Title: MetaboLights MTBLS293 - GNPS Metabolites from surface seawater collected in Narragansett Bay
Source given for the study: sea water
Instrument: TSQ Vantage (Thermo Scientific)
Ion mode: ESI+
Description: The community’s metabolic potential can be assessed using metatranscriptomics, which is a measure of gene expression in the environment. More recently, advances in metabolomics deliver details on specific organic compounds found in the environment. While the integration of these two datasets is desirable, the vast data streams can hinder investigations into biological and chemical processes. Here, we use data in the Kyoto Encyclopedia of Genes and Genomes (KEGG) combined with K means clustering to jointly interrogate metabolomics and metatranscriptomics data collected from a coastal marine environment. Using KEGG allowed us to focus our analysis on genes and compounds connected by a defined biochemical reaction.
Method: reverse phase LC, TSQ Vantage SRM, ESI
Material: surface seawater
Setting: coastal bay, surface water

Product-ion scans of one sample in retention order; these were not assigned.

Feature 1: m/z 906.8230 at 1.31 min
strong (>30%): 770.581 702.574 838.554 634.683
medium (5-30%): 566.704 498.750 430.786
weak (<5%): 872.664 362.774

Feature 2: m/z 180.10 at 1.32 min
strong (>30%): 120.881
medium (5-30%): 96.997 162.130
weak (<5%): 138.011 120.026

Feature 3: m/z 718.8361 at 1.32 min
strong (>30%): 582.683 446.778 650.556
medium (5-30%): 582.151 634.647
weak (<5%): 566.650 430.853 378.742 498.691 242.962

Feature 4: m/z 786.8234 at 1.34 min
strong (>30%): 650.581 718.585 514.678
medium (5-30%): 582.553 446.717 702.603 634.604 566.792
weak (<5%): 378.901 498.677

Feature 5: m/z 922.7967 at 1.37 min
strong (>30%): 786.505 650.597 718.549 854.590
medium (5-30%): 514.697 702.553 582.724 770.506 446.812 854.026

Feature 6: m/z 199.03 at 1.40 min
strong (>30%): 157.957
medium (5-30%): 96.945 82.904 68.887 121.041 106.940 94.936 92.910 80.984 99.969

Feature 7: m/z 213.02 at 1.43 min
strong (>30%): 166.820 194.980
medium (5-30%): 172.000 87.920 177.178 163.082 194.048
weak (<5%): 170.084 169.006 98.929

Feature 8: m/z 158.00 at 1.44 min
strong (>30%): 116.895

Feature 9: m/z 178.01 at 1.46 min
strong (>30%): 158.086 132.030 149.910
medium (5-30%): 115.983 160.034 160.951 95.971 136.033 151.047 133.060

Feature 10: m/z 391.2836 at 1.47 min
strong (>30%): 148.940 149.918 280.093
medium (5-30%): 166.996 279.076 260.795 324.879 345.812 168.006
weak (<5%): 373.994

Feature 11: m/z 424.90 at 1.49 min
strong (>30%): 288.837 356.975
medium (5-30%): 378.890 406.815
weak (<5%): 406.003 361.126 403.995 355.964 377.875 324.397

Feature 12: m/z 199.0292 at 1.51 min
strong (>30%): 182.919 159.975 128.877
medium (5-30%): 156.026 158.824 95.062 111.047 154.964 114.004 173.020

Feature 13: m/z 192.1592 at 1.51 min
strong (>30%): 175.070 174.117 151.898
medium (5-30%): 157.084 156.125
weak (<5%): 116.967 116.036

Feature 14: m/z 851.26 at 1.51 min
strong (>30%): 791.247 671.217 689.299 509.128 833.224
medium (5-30%): 731.224 527.099 467.031 761.541 347.339

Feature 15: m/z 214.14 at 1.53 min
strong (>30%): 157.928 196.071 172.957
medium (5-30%): 141.040 166.809 205.148 170.845 197.136 96.952 187.116

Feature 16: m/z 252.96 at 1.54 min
strong (>30%): 234.929
medium (5-30%): 103.902 197.182 186.957 170.965 234.134
weak (<5%): 132.168 211.846 206.989 105.023

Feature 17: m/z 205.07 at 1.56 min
strong (>30%): 187.084
medium (5-30%): 163.856 177.059 144.863 90.932 160.957 158.909 163.068 159.896 146.920

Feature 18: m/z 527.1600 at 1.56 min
strong (>30%): 509.142 437.178
medium (5-30%): 365.100 347.049 467.146 510.092 438.185 203.117 407.214
weak (<5%): 498.603

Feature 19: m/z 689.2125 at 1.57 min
strong (>30%): 629.091 569.187 527.240 509.127 670.769 599.130
medium (5-30%): 671.450 347.054 630.234 365.256

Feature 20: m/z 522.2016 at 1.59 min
strong (>30%): 486.752 325.024 504.521
medium (5-30%): 486.085 342.354
weak (<5%): 288.929 383.882 342.913 492.216

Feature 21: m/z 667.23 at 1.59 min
strong (>30%): 613.974 631.183
medium (5-30%): 649.897 614.822 632.119 620.712 657.630 632.683 539.448 324.770

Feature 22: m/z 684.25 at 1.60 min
strong (>30%): 630.405 648.844
medium (5-30%): 612.681 666.111 324.934 646.779 486.580 555.245 637.817 666.694

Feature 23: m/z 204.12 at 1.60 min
strong (>30%): 144.911
medium (5-30%): 143.997 157.973 59.999 163.009 185.991 161.961
weak (<5%): 179.905 126.103 186.913

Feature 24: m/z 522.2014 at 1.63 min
strong (>30%): 487.551 505.176 505.842 514.376 326.033 325.035
medium (5-30%): 409.123 494.404 513.583 488.173

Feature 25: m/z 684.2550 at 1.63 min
strong (>30%): 667.238 503.138 668.114 325.090 631.801 613.722 595.913 675.973 631.030 649.281

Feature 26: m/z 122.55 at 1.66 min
strong (>30%): 103.899
medium (5-30%): 113.004 94.987 78.953 80.999
weak (<5%): 81.871

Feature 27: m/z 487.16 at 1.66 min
strong (>30%): 325.159 387.105 469.020 440.976
medium (5-30%): 308.963 434.188 420.012 419.004 433.495 360.833

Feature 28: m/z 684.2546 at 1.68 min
strong (>30%): 609.868 677.614 353.081 524.203 667.818 523.032 614.945 649.285
medium (5-30%): 628.042 430.062

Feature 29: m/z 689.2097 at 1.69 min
strong (>30%): 672.274 600.255 673.261
medium (5-30%): 366.047 510.164 511.181 365.098 528.300 601.286 599.093

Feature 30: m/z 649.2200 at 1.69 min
strong (>30%): 497.371 486.171
medium (5-30%): 604.945 613.875 486.922 325.386 324.695 256.046
weak (<5%): 393.000

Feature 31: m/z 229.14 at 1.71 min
strong (>30%): 211.030 146.857
medium (5-30%): 128.921 193.074
weak (<5%): 110.914 140.948 82.958

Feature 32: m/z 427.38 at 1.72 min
strong (>30%): 269.045 287.187 128.988
medium (5-30%): 268.233 338.390 383.339 257.244 140.959
weak (<5%): 301.323 386.253

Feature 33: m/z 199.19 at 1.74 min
strong (>30%): 181.015 157.983 110.984
medium (5-30%): 82.875 97.045 80.900 108.039 68.921 97.883 181.998

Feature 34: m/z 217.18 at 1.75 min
strong (>30%): 199.020 154.944
medium (5-30%): 173.026 127.055 156.977 185.086 111.070 200.026 175.008 180.875

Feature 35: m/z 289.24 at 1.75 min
strong (>30%): 145.060 257.042 271.108 272.339 214.167 248.005
medium (5-30%): 176.073 174.922 135.018 216.842

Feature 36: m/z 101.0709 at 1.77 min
strong (>30%): 82.966 58.912
medium (5-30%): 58.089
weak (<5%): 71.069

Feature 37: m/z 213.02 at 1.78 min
strong (>30%): 195.015 167.051 116.098 163.106
medium (5-30%): 170.156 194.137 88.059 156.991 69.964 171.974

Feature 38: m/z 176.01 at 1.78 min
strong (>30%): 157.956 144.064 99.984
medium (5-30%): 159.046 60.016 116.931 123.102 157.062 134.943 116.032

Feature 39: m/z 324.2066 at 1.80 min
strong (>30%): 269.192
medium (5-30%): 268.147
weak (<5%): 162.989 213.273 288.820

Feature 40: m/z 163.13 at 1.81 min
strong (>30%): 120.924 106.967 91.059 121.851
medium (5-30%): 88.967 101.024 145.085 134.933 138.985 136.093

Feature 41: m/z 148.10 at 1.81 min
strong (>30%): 129.944 119.860 103.922
medium (5-30%): 71.941 73.015 101.926 118.863
weak (<5%): 106.946 86.037 74.031

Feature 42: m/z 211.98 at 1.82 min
strong (>30%): 194.053 170.897 170.131
medium (5-30%): 194.872 175.941 184.217 168.194 165.812 165.080 161.034

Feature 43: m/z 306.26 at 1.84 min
strong (>30%): 288.972
medium (5-30%): 145.011 288.194
weak (<5%): 234.869 217.151 187.025 259.238

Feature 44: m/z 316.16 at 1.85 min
strong (>30%): 299.089 146.013
medium (5-30%): 128.028 129.077 298.166 242.255
weak (<5%): 200.118 186.119 185.174 156.088

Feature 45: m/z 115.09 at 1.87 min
strong (>30%): 96.915 87.934 86.956 97.915
medium (5-30%): 72.978 80.034 71.907 68.925 84.989 78.885

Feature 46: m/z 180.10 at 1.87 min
strong (>30%): 120.940 161.982
medium (5-30%): 148.171 79.898 59.986 87.892 96.989 138.880 135.113 152.064

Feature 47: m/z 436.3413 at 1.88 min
strong (>30%): 392.093
medium (5-30%): 390.885 419.063 394.178 359.782
weak (<5%): 233.090 398.286

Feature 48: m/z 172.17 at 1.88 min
strong (>30%): 88.897 71.901 115.962 125.943 153.962
medium (5-30%): 130.061 155.166 122.994 73.032 112.905

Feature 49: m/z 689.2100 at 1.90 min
strong (>30%): 671.117 599.183 509.084
medium (5-30%): 365.055 527.249 672.236 366.046 569.344 481.018 347.149

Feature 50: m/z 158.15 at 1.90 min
strong (>30%): 101.929 116.881
medium (5-30%): 139.834 106.930 116.056
weak (<5%): 131.052 114.951 99.915 73.994 57.914

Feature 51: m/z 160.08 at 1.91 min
strong (>30%): 142.017 100.007 115.925
medium (5-30%): 101.948 100.913 59.910 112.956
weak (<5%): 119.953 115.030 118.879

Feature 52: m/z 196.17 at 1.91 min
strong (>30%): 178.049
medium (5-30%): 161.067 154.949 179.152 83.924 111.924 95.018 194.131 107.032 66.941

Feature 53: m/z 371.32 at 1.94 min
strong (>30%): 259.032 147.035 128.892
medium (5-30%): 111.046 361.719 354.800 241.198 202.971
weak (<5%): 269.055 164.864

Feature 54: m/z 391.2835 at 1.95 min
strong (>30%): 148.950 150.065 150.911
medium (5-30%): 322.190 280.225 167.902 346.817 280.959 375.063 360.930

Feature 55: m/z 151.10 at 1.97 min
strong (>30%): 88.870 133.011
medium (5-30%): 109.948 107.100 108.999 123.139
weak (<5%): 104.938

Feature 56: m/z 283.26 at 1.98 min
strong (>30%): 265.262 247.174
medium (5-30%): 135.050 108.997 136.110 95.077 151.132 199.110 209.181 149.016

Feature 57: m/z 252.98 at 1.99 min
strong (>30%): 235.811 197.039 235.006
medium (5-30%): 216.945 166.024 237.169 111.031 208.076 146.155 175.041

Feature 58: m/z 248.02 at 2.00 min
strong (>30%): 229.835 197.144 191.001 132.940 229.052 212.150 217.995 205.195 150.094
medium (5-30%): 134.866

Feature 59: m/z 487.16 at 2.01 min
strong (>30%): 469.221 371.787 388.996 371.002 287.158
medium (5-30%): 423.684 289.242 451.344 470.005 406.792

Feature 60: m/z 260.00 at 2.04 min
strong (>30%): 243.062 218.877 146.897 242.180
medium (5-30%): 215.085 143.026 130.147 171.028 213.088 225.167

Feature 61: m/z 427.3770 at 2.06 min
strong (>30%): 269.069
medium (5-30%): 286.995 128.942 148.962
weak (<5%): 146.858 140.861

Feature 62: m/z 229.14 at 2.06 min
strong (>30%): 211.034
medium (5-30%): 146.898 129.045 193.217
weak (<5%): 82.982 151.048 142.164 173.219

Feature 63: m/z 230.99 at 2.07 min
strong (>30%): 213.099 194.827 145.007 212.107 148.896 156.015 133.112
medium (5-30%): 68.983 153.009 149.949

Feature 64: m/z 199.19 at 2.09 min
strong (>30%): 157.939 180.989 110.974 83.962
medium (5-30%): 157.033 97.036 108.038 99.892 82.907 126.106

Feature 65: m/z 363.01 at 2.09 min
strong (>30%): 345.174
medium (5-30%): 243.011 169.051 321.939 233.170 326.363 246.781 225.963 264.116 292.132

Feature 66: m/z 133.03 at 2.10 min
strong (>30%): 114.884 115.881 88.943
medium (5-30%): 87.940 87.073 97.070 101.094 86.054 71.018 104.961

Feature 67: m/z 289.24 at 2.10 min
strong (>30%): 270.937 247.842 271.961
medium (5-30%): 245.175 252.889 183.074 203.000 151.072 107.122 230.162

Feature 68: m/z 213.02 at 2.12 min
strong (>30%): 195.074 166.956
medium (5-30%): 87.980 177.060 194.170 170.191 151.090 163.093 130.024 109.128

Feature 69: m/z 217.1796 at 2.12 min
strong (>30%): 198.990 155.037 175.874 173.084
medium (5-30%): 72.934 145.084 174.856 111.132 127.123 157.090

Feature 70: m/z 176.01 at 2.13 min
strong (>30%): 157.901
medium (5-30%): 159.000 133.870 147.959 129.885 132.989 157.038 88.921 90.035
weak (<5%): 152.826

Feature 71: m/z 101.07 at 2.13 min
strong (>30%): 59.997 82.948
medium (5-30%): 58.933 84.043 72.966 73.912

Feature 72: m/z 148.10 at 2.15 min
strong (>30%): 129.884
medium (5-30%): 101.991 103.951 130.923 137.946
weak (<5%): 121.071 134.045 90.975

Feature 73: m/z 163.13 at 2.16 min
strong (>30%): 120.952 106.897 90.862 121.927 144.952
medium (5-30%): 88.957 72.901 120.010 134.999 104.970

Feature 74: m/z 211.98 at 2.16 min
strong (>30%): 170.788
medium (5-30%): 195.087 124.006 155.056 147.153 153.182 170.096 149.171 166.194 141.042

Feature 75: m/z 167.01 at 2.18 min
strong (>30%): 125.880
medium (5-30%): 111.011 149.046
weak (<5%): 150.076 124.865 143.974

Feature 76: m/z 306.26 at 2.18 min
strong (>30%): 288.977
medium (5-30%): 270.054 144.819 288.245
weak (<5%): 216.823 253.016 208.258

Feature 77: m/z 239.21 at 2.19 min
strong (>30%): 221.112 163.113 197.118 198.073 189.010 183.136 161.075 202.863 178.989 192.955

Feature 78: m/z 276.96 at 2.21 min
strong (>30%): 235.163 235.926
medium (5-30%): 230.753 164.871 259.909 259.011 137.165 149.093 221.023
weak (<5%): 171.005

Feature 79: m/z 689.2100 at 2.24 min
strong (>30%): 671.252 599.231
medium (5-30%): 527.276 347.096
weak (<5%): 647.386 509.255 672.425 629.143 642.877 525.373

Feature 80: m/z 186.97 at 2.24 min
strong (>30%): 145.874 169.004 87.924 143.053 154.912
medium (5-30%): 124.866 114.933 130.069 170.028 58.998

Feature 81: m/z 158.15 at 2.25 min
strong (>30%): 116.849 106.864
medium (5-30%): 101.892 140.019
weak (<5%): 141.077 131.132

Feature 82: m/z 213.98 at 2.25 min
strong (>30%): 157.938 172.896 196.214 87.947
medium (5-30%): 163.148 195.120 197.033 164.084 140.843 142.905

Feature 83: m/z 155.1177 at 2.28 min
strong (>30%): 108.934 136.920 113.867
medium (5-30%): 126.948 137.965 81.053 110.975 72.973 112.119 92.876

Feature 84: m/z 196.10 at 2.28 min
strong (>30%): 177.931 161.002 178.938 149.971
medium (5-30%): 133.090 137.962 167.951 153.921 152.122 95.042

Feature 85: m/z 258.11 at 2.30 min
strong (>30%): 240.073 222.975 241.084

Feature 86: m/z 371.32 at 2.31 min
strong (>30%): 259.091 146.863 128.971
medium (5-30%): 240.853 353.699 329.838 354.211 327.162 223.066 173.155

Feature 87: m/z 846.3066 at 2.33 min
strong (>30%): 648.537 810.755 828.761 325.048 828.132 486.213
medium (5-30%): 486.784 666.448 802.280 448.812

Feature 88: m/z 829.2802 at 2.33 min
strong (>30%): 811.149 810.624 649.041 516.417
medium (5-30%): 487.043 657.000 568.345 713.169 324.824 666.334

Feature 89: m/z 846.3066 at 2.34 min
strong (>30%): 829.024 648.620 487.025 829.635 325.164
medium (5-30%): 797.829 830.465 666.818 325.807 811.619

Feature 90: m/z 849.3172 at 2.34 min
strong (>30%): 761.248 833.209 671.211 527.097 689.241
medium (5-30%): 509.151 791.221 365.171
weak (<5%): 655.200 437.088

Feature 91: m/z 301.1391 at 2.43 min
strong (>30%): 286.035 257.115 242.146
medium (5-30%): 253.138 213.163 283.031 255.274 265.062 165.009 187.197

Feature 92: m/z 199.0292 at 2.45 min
strong (>30%): 82.958 96.986 157.960 120.980 80.900 68.953 106.956 110.938 94.985 93.006

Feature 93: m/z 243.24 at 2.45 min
strong (>30%): 198.174
medium (5-30%): 225.002 72.061 201.912 135.912
weak (<5%): 183.028 226.231 215.154 146.115 121.009

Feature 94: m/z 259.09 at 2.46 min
strong (>30%): 241.011 217.983
medium (5-30%): 142.953 129.114 240.112 125.024 212.942 235.016 222.907 221.019

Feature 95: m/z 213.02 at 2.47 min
strong (>30%): 195.083 166.881 171.968 196.059 194.087
medium (5-30%): 170.104 177.049 151.028 168.836 184.098

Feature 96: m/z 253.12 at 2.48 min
strong (>30%): 181.995
medium (5-30%): 235.021 206.983 119.919 197.140 211.959
weak (<5%): 235.930 216.751

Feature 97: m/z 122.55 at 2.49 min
strong (>30%): 103.990
medium (5-30%): 95.072 79.026 102.084 92.919 94.118
weak (<5%): 80.083 60.083

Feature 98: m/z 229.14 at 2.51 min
strong (>30%): 211.015
medium (5-30%): 147.029 129.001 187.965 142.021 211.973 193.147 141.008 151.016 175.053

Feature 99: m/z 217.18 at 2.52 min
strong (>30%): 199.066 155.012 175.796 173.160 73.053 144.933
medium (5-30%): 127.049 199.885 174.939 156.914

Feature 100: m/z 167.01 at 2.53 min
strong (>30%): 125.856 110.989
medium (5-30%): 149.064 140.121 149.979

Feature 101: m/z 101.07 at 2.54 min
strong (>30%): 83.022 83.979
medium (5-30%): 57.940 72.996 73.998 71.910 79.934

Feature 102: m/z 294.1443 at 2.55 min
strong (>30%): 277.095 147.034
medium (5-30%): 276.011 119.995 129.891 259.074 252.844
weak (<5%): 257.716 260.122 165.014

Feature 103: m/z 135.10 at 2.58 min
strong (>30%): 116.946 98.915
medium (5-30%): 106.964 88.925 72.943
weak (<5%): 62.885 80.924 91.069

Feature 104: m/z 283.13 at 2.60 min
strong (>30%): 265.133 181.994 237.104
medium (5-30%): 134.071 247.231 134.950 211.146 242.010 163.126
weak (<5%): 222.078

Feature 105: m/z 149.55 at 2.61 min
strong (>30%): 130.888 131.884 105.958
medium (5-30%): 92.923 104.053 121.964 129.033 121.031 104.954 107.052

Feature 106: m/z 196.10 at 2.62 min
strong (>30%): 154.933 161.057 178.087 178.969
medium (5-30%): 150.957 149.927 167.914 135.028 153.998 153.056

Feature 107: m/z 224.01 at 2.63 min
strong (>30%): 182.835 178.042 165.022 176.959
medium (5-30%): 207.130 93.119 167.055 164.057 196.003 120.932

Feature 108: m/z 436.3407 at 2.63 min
strong (>30%): 392.019
medium (5-30%): 391.129 418.940 395.677 398.788 428.867 347.164
weak (<5%): 382.986 287.985 358.368

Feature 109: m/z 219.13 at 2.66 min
strong (>30%): 173.088 201.076
medium (5-30%): 131.976 177.913 176.923 201.886
weak (<5%): 133.027 219.133 195.933

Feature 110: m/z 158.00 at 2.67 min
strong (>30%): 106.894 102.022
medium (5-30%): 140.008 130.032 113.955 115.950
weak (<5%): 111.964 87.903 58.950 124.995

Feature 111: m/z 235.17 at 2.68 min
strong (>30%): 179.051 193.902
medium (5-30%): 192.931 217.088 207.075
weak (<5%): 189.054 211.941 100.981 163.050 167.026

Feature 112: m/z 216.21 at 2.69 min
strong (>30%): 174.816 198.997
medium (5-30%): 198.057 169.927 171.121 159.995 116.991 192.796 172.969
weak (<5%): 173.991

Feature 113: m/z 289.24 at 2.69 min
strong (>30%): 270.914 247.871 227.101 214.090 280.020 280.904 225.077
medium (5-30%): 268.179 194.984 145.134

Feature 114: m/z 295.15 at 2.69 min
strong (>30%): 249.975
medium (5-30%): 253.728 277.050 201.137
weak (<5%): 216.836 197.133 286.054 252.973 276.068 259.010

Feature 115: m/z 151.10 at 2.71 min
strong (>30%): 88.911 132.971
medium (5-30%): 106.951
weak (<5%): 130.105 109.883

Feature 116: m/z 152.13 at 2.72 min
strong (>30%): 133.965 89.901 88.904
medium (5-30%): 134.903 107.928 111.050 125.007 140.055 108.864
weak (<5%): 106.962

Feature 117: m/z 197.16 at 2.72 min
strong (>30%): 179.030 155.890 160.907 151.102
medium (5-30%): 135.031 141.060 152.015 155.007 180.072 153.078

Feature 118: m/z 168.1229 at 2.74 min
strong (>30%): 152.041
medium (5-30%): 150.934 110.970 132.901
weak (<5%): 142.071 126.868 127.917
